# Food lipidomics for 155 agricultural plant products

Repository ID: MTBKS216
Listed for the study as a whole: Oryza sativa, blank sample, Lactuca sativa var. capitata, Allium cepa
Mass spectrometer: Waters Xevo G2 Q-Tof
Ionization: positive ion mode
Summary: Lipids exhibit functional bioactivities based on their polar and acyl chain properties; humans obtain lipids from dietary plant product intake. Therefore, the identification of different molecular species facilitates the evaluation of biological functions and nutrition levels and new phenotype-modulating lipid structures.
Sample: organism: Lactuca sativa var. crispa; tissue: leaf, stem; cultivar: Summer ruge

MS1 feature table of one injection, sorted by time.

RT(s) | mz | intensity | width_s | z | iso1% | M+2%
510 | 854.726 | 4.5e2 | 4 | - | - | -
510 | 715.491 | 3.4e2 | 2 | - | - | -
510 | 811.751 | 7.9e2 | 5 | - | - | -
510 | 854.754 | 6.9e2 | 3 | - | - | -
510 | 879.722 | 6.4e2 | 2 | 1 | 39 | -
510 | 762.705 | 5.3e2 | 5 | - | - | -
510 | 924.804 | 9.8e2 | 3 | - | - | -
510 | 190.958 | 7.1e2 | 5 | - | - | -
511 | 915.804 | 1.1e3 | 3 | - | - | -
511 | 429.372 | 6.0e2 | 1 | - | - | -
511 | 944.821 | 3.8e2 | 2 | - | - | -
511 | 775.727 | 3.1e2 | 2 | - | - | -
511 | 687.650 | 1.3e3 | 1 | - | - | -
511 | 872.570 | 1.2e3 | 3 | - | - | -
511 | 915.788 | 5.4e2 | 4 | - | - | -
511 | 925.798 | 5.3e2 | 4 | - | - | -
511 | 716.505 | 4.5e2 | 2 | - | - | -
511 | 575.500 | 3.4e2 | 3 | - | - | -
511 | 824.769 | 3.4e2 | 2 | - | - | -
511 | 916.818 | 1.1e3 | 3 | - | - | -
511 | 690.526 | 5.5e2 | 2 | - | - | -
511 | 894.562 | 3.1e2 | 2 | - | - | -
512 | 728.668 | 7.8e2 | 1 | - | - | -
512 | 852.793 | 5.8e2 | 3 | - | - | -
512 | 766.648 | 4.4e2 | 2 | - | - | -
512 | 545.513 | 3.6e2 | 2 | - | - | -
512 | 392.286 | 3.6e2 | 4 | - | - | -
512 | 139.120 | 3.1e2 | 2 | - | - | -
512 | 409.381 | 1.3e3 | 2 | - | - | -
512 | 891.791 | 6.3e2 | 5 | - | - | -
512 | 890.818 | 4.6e2 | 4 | - | - | -
512 | 892.812 | 4.3e2 | 2 | 1 | 60 | -
512 | 759.586 | 3.8e2 | 3 | - | - | -
512 | 880.758 | 3.4e2 | 2 | - | - | -
512 | 111.093 | 3.2e2 | 4 | - | - | -
512 | 727.672 | 8.9e2 | 2 | - | - | -
512 | 877.793 | 6.5e2 | 7 | - | - | -
512 | 662.678 | 5.1e2 | 7 | - | - | -
512 | 838.754 | 3.7e2 | 1 | - | - | -
512 | 199.171 | 3.2e2 | 2 | - | - | -
512 | 712.489 | 1.1e3 | 2 | - | - | -
512 | 758.563 | 8.0e2 | 2 | - | - | -
512 | 808.557 | 6.6e2 | 2 | - | - | -
512 | 190.961 | 6.4e2 | 2 | - | - | -
512 | 575.509 | 3.2e2 | 1 | - | - | -
513 | 149.932 | 1.1e3 | 13 | - | - | -
513 | 537.445 | 8.3e2 | 2 | - | - | -
513 | 890.785 | 6.4e2 | 3 | - | - | -
513 | 836.762 | 1.1e3 | 5 | 1 | 72 | -
513 | 917.824 | 6.1e2 | 3 | - | - | -
513 | 802.733 | 5.4e2 | 1 | - | - | -
513 | 716.531 | 4.1e2 | 3 | - | - | -
513 | 279.159 | 3.6e2 | 3 | - | - | -
513 | 636.662 | 3.2e2 | 5 | - | - | -
513 | 633.639 | 1.2e3 | 4 | - | - | -
513 | 924.816 | 5.4e2 | 2 | 1 | 35 | -
513 | 169.137 | 5.3e2 | 3 | - | - | -
513 | 729.691 | 4.3e2 | 4 | - | - | -
513 | 576.487 | 3.8e2 | 1 | - | - | -
513 | 125.107 | 3.3e2 | 2 | - | - | -
513 | 810.738 | 9.3e2 | 2 | - | - | -
513 | 832.730 | 9.0e2 | 2 | - | - | -
513 | 704.633 | 7.2e2 | 5 | - | - | -
513 | 695.451 | 4.9e2 | 8 | - | - | -
514 | 537.437 | 1.1e3 | 2 | 1 | 18 | -
514 | 669.610 | 1.0e3 | 5 | 1 | 68 | -
514 | 893.537 | 5.6e2 | 3 | - | - | -
514 | 752.748 | 5.5e2 | 3 | - | - | -
514 | 759.565 | 4.5e2 | 2 | - | - | -
514 | 808.539 | 4.2e2 | 2 | - | - | -
514 | 878.802 | 3.9e2 | 3 | - | - | -
514 | 829.717 | 3.8e2 | 3 | - | - | -
514 | 705.613 | 3.3e2 | 2 | - | - | -
514 | 892.775 | 8.9e2 | 2 | - | - | -
514 | 704.642 | 5.8e2 | 2 | - | - | -
514 | 756.543 | 5.5e2 | 5 | - | - | -
514 | 1035.894 | 4.3e2 | 2 | - | - | -
514 | 691.522 | 4.1e2 | 2 | - | - | -
514 | 889.786 | 3.8e2 | 2 | - | - | -
514 | 902.801 | 1.0e3 | 2 | - | - | -
514 | 995.878 | 6.8e2 | 2 | - | - | -
514 | 688.515 | 5.3e2 | 2 | - | - | -
514 | 599.509 | 3.6e2 | 5 | - | - | -
515 | 615.602 | 5.1e2 | 4 | - | - | -
515 | 619.628 | 3.8e2 | 1 | - | - | -
515 | 728.690 | 8.1e2 | 2 | - | - | -
515 | 735.717 | 5.8e2 | 3 | - | - | -
515 | 705.641 | 5.5e2 | 6 | - | - | -
515 | 848.752 | 1.5e3 | 2 | - | - | -
515 | 688.645 | 7.1e2 | 3 | - | - | -
515 | 907.515 | 5.0e2 | 3 | - | - | -
515 | 673.479 | 3.6e2 | 2 | - | - | -
515 | 785.564 | 3.4e2 | 1 | - | - | -
515 | 410.384 | 8.3e2 | 2 | - | - | -
515 | 690.621 | 7.6e2 | 2 | - | - | -
515 | 169.135 | 4.0e2 | 1 | - | - | -
515 | 693.450 | 3.2e2 | 3 | - | - | -
516 | 129.104 | 7.0e2 | 3 | - | - | -
516 | 903.826 | 3.6e2 | 2 | - | - | -
516 | 1040.901 | 3.4e2 | 3 | - | - | -
516 | 758.565 | 9.2e2 | 4 | 1 | 43 | -
516 | 849.745 | 6.4e2 | 4 | - | - | -
516 | 941.826 | 6.2e2 | 3 | - | - | -
516 | 728.644 | 3.1e2 | 2 | - | - | -
516 | 836.768 | 1.3e3 | 6 | 1 | 52 | -
516 | 147.934 | 7.9e2 | 7 | - | - | -
516 | 876.771 | 6.5e2 | 2 | - | - | -
516 | 695.461 | 5.5e2 | 5 | - | - | -
516 | 862.787 | 4.3e2 | 3 | - | - | -
516 | 778.534 | 3.6e2 | 3 | - | - | -
516 | 188.960 | 1.3e3 | 4 | - | - | -
516 | 850.777 | 7.4e2 | 2 | 1 | 83 | -
516 | 149.025 | 6.8e2 | 5 | - | - | -
516 | 713.488 | 4.7e2 | 3 | - | - | -
516 | 829.702 | 3.9e2 | 1 | - | - | -
516 | 392.278 | 3.4e2 | 1 | - | - | -
517 | 832.711 | 7.9e2 | 2 | - | - | -
517 | 691.513 | 7.7e2 | 2 | - | - | -
517 | 942.834 | 6.1e2 | 3 | - | - | -
517 | 682.652 | 6.0e2 | 2 | - | - | -
517 | 915.786 | 3.6e2 | 3 | - | - | -
517 | 872.585 | 1.1e3 | 2 | - | - | -
517 | 1036.885 | 8.7e2 | 2 | - | - | -
517 | 167.032 | 6.1e2 | 4 | - | - | -
517 | 706.653 | 5.9e2 | 5 | - | - | -
517 | 782.574 | 4.8e2 | 2 | - | - | -
517 | 688.499 | 4.6e2 | 2 | - | - | -
517 | 712.487 | 7.8e2 | 2 | - | - | -
517 | 784.565 | 7.0e2 | 4 | - | - | -
517 | 710.683 | 4.1e2 | 2 | - | - | -
517 | 902.807 | 1.5e3 | 6 | - | - | -
517 | 691.622 | 6.0e2 | 4 | - | - | -
518 | 959.817 | 6.5e2 | 1 | - | - | -
518 | 695.482 | 5.3e2 | 4 | - | - | -
518 | 906.752 | 4.5e2 | 3 | - | - | -
518 | 941.817 | 1.1e3 | 5 | - | - | -
518 | 1035.867 | 6.2e2 | 1 | - | - | -
518 | 1037.882 | 6.1e2 | 2 | - | - | -
518 | 537.430 | 6.0e2 | 3 | - | - | -
518 | 824.780 | 4.4e2 | 3 | - | - | -
518 | 125.106 | 3.4e2 | 5 | - | - | -
518 | 766.644 | 4.4e2 | 2 | - | - | -
518 | 1030.884 | 3.6e2 | 3 | - | - | -
518 | 960.816 | 7.3e2 | 2 | - | - | -
518 | 970.843 | 3.5e2 | 2 | - | - | -
519 | 704.617 | 5.6e2 | 2 | - | - | -
519 | 716.521 | 5.3e2 | 5 | - | - | -
519 | 903.814 | 4.4e2 | 2 | - | - | -
519 | 707.660 | 4.2e2 | 1 | - | - | -
519 | 836.777 | 8.3e2 | 2 | - | - | -
519 | 758.577 | 6.3e2 | 2 | - | - | -
519 | 713.478 | 4.3e2 | 2 | - | - | -
519 | 1036.931 | 3.8e2 | 2 | - | - | -
519 | 943.870 | 3.7e2 | 2 | - | - | -
519 | 125.110 | 3.4e2 | 1 | - | - | -
519 | 712.493 | 8.4e2 | 2 | - | - | -
519 | 689.491 | 3.8e2 | 12 | - | - | -
519 | 575.502 | 3.5e2 | 2 | - | - | -
520 | 942.841 | 1.2e3 | 3 | - | - | -
520 | 171.151 | 3.6e2 | 13 | - | - | -
520 | 996.874 | 5.0e2 | 2 | - | - | -
520 | 759.566 | 3.6e2 | 3 | - | - | -
520 | 824.760 | 1.2e3 | 1 | - | - | -
520 | 905.761 | 5.0e2 | 3 | - | - | -
520 | 693.443 | 4.4e2 | 2 | - | - | -
520 | 169.129 | 4.1e2 | 2 | - | - | -
520 | 756.545 | 4.2e2 | 1 | - | - | -
521 | 395.366 | 5.0e2 | 6 | - | - | -
521 | 903.812 | 4.7e2 | 3 | - | - | -
521 | 802.742 | 4.0e2 | 3 | - | - | -
521 | 716.495 | 3.6e2 | 2 | - | - | -
521 | 170.124 | 7.3e2 | 2 | - | - | -
521 | 928.837 | 5.0e2 | 5 | - | - | -
521 | 926.824 | 1.2e3 | 5 | - | - | -
521 | 836.758 | 6.9e2 | 2 | - | - | -
521 | 537.445 | 5.4e2 | 3 | - | - | -
521 | 943.832 | 4.4e2 | 2 | - | - | -
521 | 863.796 | 4.3e2 | 3 | 1 | 57 | -
521 | 967.832 | 4.1e2 | 2 | - | - | -
522 | 149.934 | 9.9e2 | 2 | - | - | -
522 | 188.958 | 9.3e2 | 5 | - | - | -
522 | 782.570 | 4.0e2 | 2 | - | - | -
522 | 167.038 | 3.2e2 | 2 | - | - | -
522 | 862.772 | 8.7e2 | 4 | - | - | -
522 | 758.566 | 7.2e2 | 8 | - | - | -
522 | 169.133 | 4.8e2 | 4 | - | - | -
522 | 128.108 | 4.0e2 | 1 | - | - | -
522 | 673.474 | 4.0e2 | 4 | - | - | -
522 | 871.573 | 1.5e3 | 6 | - | - | -
522 | 801.760 | 1.3e3 | 5 | - | - | -
522 | 155.117 | 5.1e2 | 1 | - | - | -
522 | 706.646 | 3.7e2 | 2 | - | - | -
522 | 427.371 | 3.7e2 | 2 | - | - | -
522 | 802.732 | 3.2e2 | 4 | - | - | -
522 | 712.486 | 1.0e3 | 4 | - | - | -
522 | 129.105 | 5.8e2 | 2 | - | - | -
522 | 582.613 | 5.0e2 | 5 | - | - | -
522 | 716.518 | 4.7e2 | 6 | - | - | -
522 | 190.953 | 3.9e2 | 3 | - | - | -
523 | 391.283 | 1.5e3 | 27 | - | - | -
523 | 784.569 | 5.5e2 | 3 | - | - | -
523 | 873.563 | 4.4e2 | 4 | - | - | -
523 | 720.744 | 3.4e2 | 2 | - | - | -
523 | 675.695 | 9.0e2 | 3 | - | - | -
523 | 893.540 | 6.5e2 | 8 | - | - | -
523 | 719.724 | 5.8e2 | 4 | - | - | -
523 | 874.766 | 5.0e2 | 5 | - | - | -
523 | 682.668 | 4.5e2 | 3 | 1 | 44 | -
523 | 1222.038 | 3.9e2 | 3 | - | - | -
523 | 760.580 | 3.4e2 | 4 | - | - | -
523 | 600.510 | 3.2e2 | 6 | - | - | -
524 | 710.736 | 1.3e3 | 6 | - | - | -
524 | 826.758 | 6.5e2 | 2 | 1 | 50 | -
524 | 928.810 | 6.4e2 | 3 | - | - | -
524 | 951.838 | 5.6e2 | 5 | - | - | -
524 | 575.493 | 3.5e2 | 5 | 1 | 58 | -
524 | 785.539 | 3.2e2 | 6 | - | - | -
524 | 714.478 | 6.6e2 | 3 | 1 | 45 | -
524 | 950.820 | 6.2e2 | 3 | - | - | -
525 | 594.627 | 7.6e2 | 5 | - | - | -
525 | 691.502 | 7.0e2 | 4 | - | - | -
525 | 782.553 | 5.7e2 | 7 | - | - | -
525 | 229.195 | 4.6e2 | 4 | - | - | -
525 | 1248.227 | 1.3e3 | 4 | - | - | -
525 | 712.496 | 1.2e3 | 4 | - | - | -
525 | 1247.203 | 1.0e3 | 4 | - | - | -
525 | 1247.251 | 8.1e2 | 4 | - | - | -
525 | 655.623 | 5.2e2 | 5 | - | - | -
525 | 1022.863 | 4.8e2 | 5 | - | - | -
525 | 582.626 | 4.8e2 | 5 | 1 | 42 | -
525 | 695.452 | 4.3e2 | 5 | - | - | -
525 | 217.199 | 3.5e2 | 4 | - | - | -
525 | 697.475 | 3.1e2 | 4 | - | - | -
526 | 825.768 | 1.2e3 | 4 | - | - | -
526 | 1274.171 | 1.2e3 | 6 | - | - | -
526 | 1292.196 | 7.8e2 | 7 | 1 | 61 | -
526 | 678.605 | 6.6e2 | 2 | - | - | -
526 | 536.449 | 6.4e2 | 6 | - | - | -
526 | 1020.876 | 4.8e2 | 5 | - | - | -
526 | 427.378 | 3.8e2 | 3 | - | - | -
526 | 715.506 | 1.2e3 | 4 | - | - | -
526 | 1278.330 | 5.7e2 | 4 | - | - | -
526 | 784.565 | 4.2e2 | 4 | 1 | 50 | -
526 | 147.938 | 3.4e2 | 3 | - | - | -
527 | 714.503 | 1.3e3 | 18 | - | - | -
527 | 655.610 | 1.1e3 | 3 | - | - | -
527 | 494.474 | 6.5e2 | 3 | - | - | -
527 | 690.614 | 4.3e2 | 4 | - | - | -
527 | 865.794 | 3.9e2 | 4 | 1 | 70 | -
527 | 875.773 | 3.6e2 | 4 | - | - | -
528 | 170.130 | 9.7e2 | 11 | - | - | -
528 | 167.034 | 4.6e2 | 8 | - | - | -
528 | 1275.182 | 8.8e2 | 4 | 1 | 60 | -
528 | 747.601 | 4.2e2 | 3 | - | - | -
528 | 139.124 | 4.0e2 | 3 | - | - | -
528 | 279.157 | 3.7e2 | 7 | - | - | -
528 | 753.716 | 3.7e2 | 2 | - | - | -
528 | 841.759 | 3.2e2 | 3 | - | - | -
528 | 928.822 | 7.6e2 | 5 | 1 | 44 | -
528 | 691.511 | 7.2e2 | 9 | 1 | 36 | -
528 | 1292.233 | 4.1e2 | 3 | - | - | -
529 | 926.809 | 1.4e3 | 5 | - | - | -
529 | 996.853 | 5.3e2 | 5 | - | - | -
529 | 966.827 | 5.0e2 | 4 | - | - | -
529 | 952.841 | 4.9e2 | 2 | 1 | 92 | -
529 | 755.661 | 3.6e2 | 2 | - | - | -
529 | 851.762 | 1.2e3 | 2 | - | - | -
529 | 759.567 | 5.0e2 | 2 | - | - | -
529 | 169.132 | 4.3e2 | 4 | - | - | -
529 | 1036.897 | 3.2e2 | 4 | - | - | -
529 | 169.135 | 6.1e2 | 4 | - | - | -
529 | 678.610 | 9.8e2 | 6 | 1 | 53 | -
529 | 749.616 | 9.8e2 | 3 | - | - | -
529 | 691.501 | 5.0e2 | 2 | 1 | 51 | -
529 | 610.631 | 4.3e2 | 1 | - | - | -
529 | 780.554 | 4.2e2 | 2 | - | - | -
529 | 691.624 | 3.5e2 | 3 | - | - | -
529 | 858.739 | 3.4e2 | 2 | - | - | -
530 | 964.807 | 1.1e3 | 2 | - | - | -
530 | 927.808 | 1.1e3 | 2 | - | - | -
530 | 995.846 | 6.2e2 | 1 | - | - | -
530 | 1004.852 | 6.0e2 | 5 | 1 | 88 | -
530 | 952.814 | 5.5e2 | 5 | - | - | -
530 | 383.365 | 5.3e2 | 4 | - | - | -
530 | 838.767 | 4.8e2 | 2 | - | - | -
530 | 1292.171 | 3.4e2 | 1 | - | - | -
530 | 839.581 | 3.3e2 | 2 | - | - | -
530 | 537.437 | 7.2e2 | 5 | - | - | -
530 | 1064.899 | 6.4e2 | 3 | - | - | -
530 | 695.638 | 4.7e2 | 1 | - | - | -
530 | 429.369 | 3.4e2 | 3 | - | - | -
530 | 690.608 | 8.0e2 | 2 | - | - | -
530 | 776.721 | 6.9e2 | 2 | - | - | -
530 | 327.305 | 5.0e2 | 2 | - | - | -
530 | 873.579 | 4.4e2 | 3 | - | - | -
530 | 1025.906 | 4.2e2 | 2 | - | - | -
530 | 785.554 | 3.4e2 | 5 | - | - | -
531 | 792.765 | 8.8e2 | 2 | - | - | -
531 | 1005.872 | 5.9e2 | 1 | - | - | -
531 | 716.504 | 3.9e2 | 2 | - | - | -
531 | 894.818 | 3.4e2 | 3 | - | - | -
531 | 784.574 | 3.4e2 | 1 | - | - | -
531 | 188.960 | 6.9e2 | 3 | - | - | -
531 | 928.835 | 4.2e2 | 3 | - | - | -
531 | 128.107 | 4.1e2 | 2 | - | - | -
531 | 879.799 | 3.6e2 | 4 | - | - | -
531 | 747.595 | 3.2e2 | 2 | - | - | -
531 | 546.515 | 6.0e2 | 3 | - | - | -
531 | 1063.908 | 5.9e2 | 4 | 1 | 98 | -
531 | 695.468 | 5.7e2 | 2 | - | - | -
531 | 545.485 | 3.8e2 | 1 | - | - | -
531 | 1020.865 | 3.1e2 | 2 | - | - | -
531 | 964.790 | 8.8e2 | 2 | 1 | 56 | -
531 | 395.364 | 4.8e2 | 3 | - | - | -
531 | 1005.861 | 4.0e2 | 4 | - | - | -
532 | 964.816 | 8.9e2 | 2 | - | - | -
532 | 854.757 | 7.0e2 | 3 | - | - | -
532 | 845.709 | 6.0e2 | 2 | - | - | -
532 | 562.529 | 4.9e2 | 4 | - | - | -
532 | 691.516 | 4.6e2 | 2 | 1 | 46 | -
532 | 713.493 | 4.3e2 | 3 | - | - | -
532 | 125.110 | 3.3e2 | 2 | - | - | -
532 | 1024.886 | 1.3e3 | 2 | - | - | -
532 | 575.503 | 4.9e2 | 5 | - | - | -
532 | 879.601 | 3.7e2 | 4 | - | - | -
532 | 1064.943 | 3.6e2 | 3 | - | - | -
532 | 873.593 | 3.3e2 | 2 | - | - | -
532 | 965.844 | 1.0e3 | 1 | - | - | -
532 | 537.430 | 5.0e2 | 4 | - | - | -
532 | 833.780 | 4.4e2 | 4 | - | - | -
532 | 704.631 | 3.8e2 | 2 | - | - | -
532 | 1008.843 | 3.4e2 | 3 | - | - | -
532 | 151.125 | 3.4e2 | 5 | - | - | -
532 | 782.577 | 3.2e2 | 1 | - | - | -
532 | 714.509 | 1.3e3 | 4 | - | - | -
532 | 780.544 | 3.9e2 | 5 | - | - | -
532 | 808.558 | 3.9e2 | 3 | - | - | -
533 | 691.613 | 9.8e2 | 4 | - | - | -
533 | 880.814 | 4.7e2 | 3 | - | - | -
533 | 832.786 | 4.3e2 | 4 | - | - | -
533 | 756.540 | 3.3e2 | 5 | - | - | -
533 | 818.766 | 3.3e2 | 3 | - | - | -
533 | 832.751 | 5.0e2 | 2 | - | - | -
533 | 917.812 | 5.0e2 | 3 | - | - | -
533 | 147.937 | 3.7e2 | 1 | - | - | -
533 | 536.433 | 1.5e3 | 2 | 1 | 33 | -
533 | 149.026 | 8.3e2 | 5 | - | - | -
533 | 782.563 | 5.2e2 | 3 | - | - | -
533 | 697.481 | 3.8e2 | 3 | - | - | -
533 | 784.579 | 3.6e2 | 3 | - | - | -
534 | 1263.086 | 7.5e2 | 2 | - | - | -
534 | 838.782 | 7.0e2 | 2 | 1 | 83 | -
534 | 563.544 | 4.1e2 | 3 | - | - | -
534 | 705.629 | 3.2e2 | 2 | - | - | -
534 | 836.734 | 8.5e2 | 2 | 1 | 64 | -
534 | 183.152 | 4.9e2 | 1 | - | - | -
534 | 716.536 | 4.7e2 | 3 | - | - | -
534 | 783.579 | 3.8e2 | 1 | - | - | -
534 | 618.631 | 3.6e2 | 3 | - | - | -
534 | 1222.049 | 3.5e2 | 3 | - | - | -
534 | 617.617 | 9.5e2 | 4 | - | - | -
534 | 169.133 | 6.8e2 | 2 | - | - | -
534 | 536.421 | 6.0e2 | 3 | - | - | -
534 | 704.637 | 3.9e2 | 2 | - | - | -
534 | 706.646 | 3.8e2 | 3 | - | - | -
535 | 829.691 | 5.1e2 | 3 | - | - | -
535 | 904.833 | 4.7e2 | 3 | - | - | -
535 | 617.608 | 3.7e2 | 3 | - | - | -
535 | 636.654 | 4.7e2 | 3 | - | - | -
535 | 878.795 | 7.7e2 | 6 | - | - | -
535 | 688.479 | 5.3e2 | 4 | - | - | -
535 | 893.525 | 5.5e2 | 7 | - | - | -
535 | 704.627 | 4.4e2 | 2 | - | - | -
536 | 758.567 | 7.1e2 | 6 | 1 | 52 | -
536 | 917.828 | 4.6e2 | 3 | - | - | -
536 | 392.287 | 4.5e2 | 1 | - | - | -
536 | 782.580 | 4.0e2 | 2 | - | - | -
536 | 815.758 | 3.4e2 | 5 | - | - | -
536 | 693.623 | 7.4e2 | 1 | - | - | -
536 | 838.770 | 6.9e2 | 3 | - | - | -
536 | 338.334 | 4.2e2 | 2 | - | - | -
536 | 890.043 | 3.5e2 | 6 | 2 | 119 | -
536 | 190.959 | 1.2e3 | 15 | - | - | -
536 | 838.754 | 6.5e2 | 4 | - | - | -
536 | 1221.040 | 5.0e2 | 3 | - | - | -
536 | 943.852 | 3.7e2 | 3 | - | - | -
536 | 756.552 | 4.8e2 | 12 | 1 | 40 | -
536 | 713.474 | 3.9e2 | 3 | - | - | -
536 | 698.486 | 3.8e2 | 1 | - | - | -
536 | 829.676 | 3.3e2 | 2 | - | - | -
537 | 691.501 | 4.6e2 | 4 | - | - | -
537 | 918.838 | 4.5e2 | 1 | - | - | -
537 | 717.444 | 4.0e2 | 1 | - | - | -
537 | 994.863 | 4.7e2 | 2 | - | - | -
537 | 695.450 | 4.5e2 | 3 | - | - | -
537 | 864.784 | 4.2e2 | 2 | - | - | -
537 | 425.807 | 3.8e2 | 3 | - | - | -
537 | 392.282 | 3.3e2 | 1 | - | - | -
537 | 871.564 | 1.3e3 | 2 | - | - | -
537 | 836.718 | 5.2e2 | 2 | - | - | -
